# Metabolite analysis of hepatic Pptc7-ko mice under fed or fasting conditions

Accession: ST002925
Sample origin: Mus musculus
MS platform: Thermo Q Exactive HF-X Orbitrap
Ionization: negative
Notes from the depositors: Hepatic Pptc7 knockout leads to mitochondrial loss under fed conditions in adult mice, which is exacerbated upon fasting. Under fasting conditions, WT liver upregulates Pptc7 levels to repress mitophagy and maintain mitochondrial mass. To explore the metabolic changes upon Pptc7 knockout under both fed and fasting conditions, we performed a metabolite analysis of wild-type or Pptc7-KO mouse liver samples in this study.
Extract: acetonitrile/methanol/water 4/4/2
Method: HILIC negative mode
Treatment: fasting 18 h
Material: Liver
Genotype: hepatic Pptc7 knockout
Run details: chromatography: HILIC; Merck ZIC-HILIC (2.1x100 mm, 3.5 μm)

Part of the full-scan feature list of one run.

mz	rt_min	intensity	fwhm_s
401.9460	10.07	6.2e5	6
123.6679	10.08	2.8e6	2
181.0282	10.08	2.0e6	4
187.0024	10.10	1.3e6	7
936.6017	10.10	5.7e5	5
999.1090	10.11	1.7e6	4
521.0332	10.11	1.4e6	6
124.7163	10.11	8.0e5	6
81.9606	10.11	7.7e5	5
253.0563	10.11	6.6e5	10
275.0375	10.11	6.4e5	3
124.4175	10.12	2.7e6	5
248.7660	10.12	1.9e6	2
208.9845	10.12	1.8e6	5
374.0362	10.12	1.7e6	5
123.5952	10.12	1.6e6	6
80.9642	10.12	1.5e6	7
249.2738	10.12	1.5e6	4
250.0190	10.12	1.4e6	5
123.3035	10.12	1.3e6	5
123.3711	10.12	1.1e6	5
223.9322	10.12	1.1e6	6
272.9996	10.12	1.1e6	8
811.5886	10.12	1.0e6	3
126.0927	10.12	9.9e5	5
80.9557	10.12	8.5e5	6
122.9960	10.12	7.1e5	7
874.5954	10.12	6.1e5	5
646.0472	10.12	5.9e5	4
253.0138	10.12	5.8e5	5
93.9715	10.12	5.6e5	6
111.9461	10.13	3.0e6	5
106.9799	10.13	2.7e6	6
123.3701	10.13	1.1e6	5
124.6477	10.13	9.7e5	5
123.3025	10.13	8.6e5	6
128.0065	10.13	8.6e5	6
124.7168	10.14	7.5e5	3
126.0280	10.14	6.7e5	6
473.1013	10.15	2.2e6	3
123.6693	10.15	2.1e6	5
124.3448	10.15	2.0e6	7
455.1452	10.15	1.1e6	4
286.9779	10.15	8.4e5	8
411.9833	10.15	6.6e5	7
272.0073	10.15	6.1e5	7
116.0707	10.16	3.1e6	32
119.9750	10.16	2.5e6	3
101.0233	10.16	1.9e6	7
661.1044	10.16	1.3e6	2
433.1126	10.16	7.2e5	5
411.0746	10.17	5.0e6	3
431.5864	10.17	1.4e6	3
337.0776	10.17	1.1e6	4
508.1284	10.17	1.1e6	6
308.0985	10.17	8.8e5	4
314.0994	10.17	6.0e5	3
131.0340	10.18	2.6e6	4
222.0073	10.18	8.0e5	3
305.0447	10.18	6.8e5	5
133.0133	10.18	2.0e6	5
91.0291	10.18	1.0e6	3
123.9011	10.18	8.4e5	23
158.9382	10.19	2.4e6	13
433.0564	10.19	1.4e6	5
264.0405	10.19	1.1e6	4
594.0621	10.19	1.1e6	3
135.9441	10.19	8.8e5	7
135.8938	10.19	8.5e5	5
142.9975	10.19	5.9e5	5
136.8906	10.20	2.3e6	5
161.9127	10.20	1.8e6	5
365.1353	10.20	1.4e6	4
577.6889	10.20	6.1e5	4
368.0629	10.21	1.9e6	4
103.0391	10.21	1.6e6	22
573.1259	10.21	1.4e6	3
241.0114	10.21	1.3e6	3
285.7467	10.21	1.2e6	3
136.0064	10.21	9.3e5	5
117.9277	10.21	8.2e5	23
239.0226	10.21	8.1e5	3
595.1094	10.21	7.0e5	4
137.9856	10.21	5.7e5	6
286.3693	10.22	7.1e5	4
154.8757	10.22	6.2e5	4
140.9073	10.22	5.6e5	4
201.0248	10.23	1.9e6	27
378.1041	10.23	8.6e5	4
538.0025	10.23	6.7e5	3
558.0642	10.24	1.8e6	4
375.9496	10.24	1.6e6	6
540.0537	10.24	1.2e6	5
446.1096	10.24	9.1e5	5
142.9976	10.24	6.8e5	17
424.5790	10.26	3.3e6	4
208.9844	10.26	1.6e6	4
103.0390	10.26	1.6e6	4
143.9905	10.26	5.5e5	24
254.0151	10.27	3.3e6	20
236.0043	10.27	8.9e5	21
167.9309	10.27	8.2e5	4
370.0688	10.27	7.2e5	4
373.8972	10.27	6.8e5	4
392.9074	10.27	6.6e5	5
469.8853	10.27	6.1e5	4
212.0534	10.27	5.8e5	4
74.0236	10.28	9.0e5	3
127.0002	10.29	5.6e5	23
193.0347	10.30	3.1e6	8
306.0763	10.30	1.3e6	5
356.0591	10.30	8.0e5	4
85.0033	10.30	7.0e5	18
142.0193	10.31	2.1e6	32
136.0064	10.31	1.8e6	3
245.1140	10.31	1.5e6	4
135.9700	10.31	1.1e6	30
168.9804	10.31	1.0e6	3
287.1247	10.31	6.8e5	3
99.0441	10.31	3.6e6	5
686.0994	10.31	2.9e6	4
115.0390	10.31	2.9e6	4
331.5549	10.31	2.6e6	3
133.0133	10.31	2.4e6	4
195.9051	10.31	1.9e6	5
173.0923	10.31	1.3e6	5
258.9549	10.31	1.2e6	3
71.0127	10.31	1.1e6	5
260.9705	10.31	1.1e6	3
115.0027	10.31	8.6e5	4
256.9191	10.31	6.6e5	4
135.8938	10.31	6.4e5	4
377.0018	10.31	6.2e5	3
683.0913	10.31	5.7e5	3
176.0273	10.31	5.5e5	12
376.1359	10.32	3.6e6	4
272.8830	10.32	2.9e6	13
265.0827	10.32	2.4e6	4
267.0720	10.32	1.5e6	4
192.9107	10.32	6.2e5	5
114.9353	10.32	5.5e5	25
136.0064	10.33	2.0e6	2
91.0291	10.33	1.1e6	21
216.0872	10.33	1.1e6	4
200.0533	10.33	1.0e6	6
127.0503	10.33	8.8e5	4
428.5619	10.33	7.8e5	3
217.9795	10.33	7.0e5	5
273.8828	10.33	6.2e5	7
350.8603	10.33	5.6e5	12
74.0236	10.34	2.4e6	5
236.9527	10.34	1.7e6	19
116.0244	10.34	1.3e6	5
292.0161	10.34	1.1e6	5
280.0283	10.36	9.8e5	7
373.8973	10.36	7.3e5	7
167.9309	10.38	9.1e5	6
170.0426	10.39	1.9e6	4
184.0276	10.39	1.1e6	5
262.0054	10.39	8.4e5	5
159.0654	10.39	5.6e5	6
145.0497	10.40	8.3e5	6
391.9081	10.41	3.6e6	7
210.9310	10.41	1.6e6	16
351.0567	10.41	1.4e6	5
413.0803	10.41	8.8e5	5
469.8853	10.41	8.2e5	6
430.8352	10.41	6.8e5	7
288.9087	10.41	6.3e5	7
208.9340	10.42	4.0e6	16
292.8913	10.42	3.2e6	13
310.9019	10.42	3.2e6	13
370.8684	10.42	2.1e6	8
314.9301	10.42	2.1e6	8
233.9238	10.42	1.6e6	15
286.9117	10.42	1.6e6	7
336.8984	10.42	1.6e6	16
292.9457	10.42	1.5e6	15
315.9268	10.42	1.4e6	9
234.9211	10.42	1.2e6	15
295.9200	10.42	8.3e5	8
311.9013	10.42	6.5e5	13
404.1043	10.43	1.4e6	10
237.9499	10.43	1.3e6	21
187.0605	10.43	9.0e5	5
455.0973	10.43	5.5e5	3
157.0134	10.44	8.2e5	3
116.0343	10.44	6.8e5	13
191.0667	10.44	6.5e5	3
410.5632	10.45	1.1e6	4
320.0919	10.46	4.6e6	5
114.0550	10.46	2.2e6	14
189.0761	10.46	7.8e5	4
347.1028	10.46	6.5e5	6
101.0234	10.47	5.0e6	20
283.1133	10.47	2.6e6	4
304.0271	10.47	1.6e6	6
226.0496	10.47	6.3e5	5
212.0646	10.48	3.3e6	5
154.9647	10.48	1.3e6	3
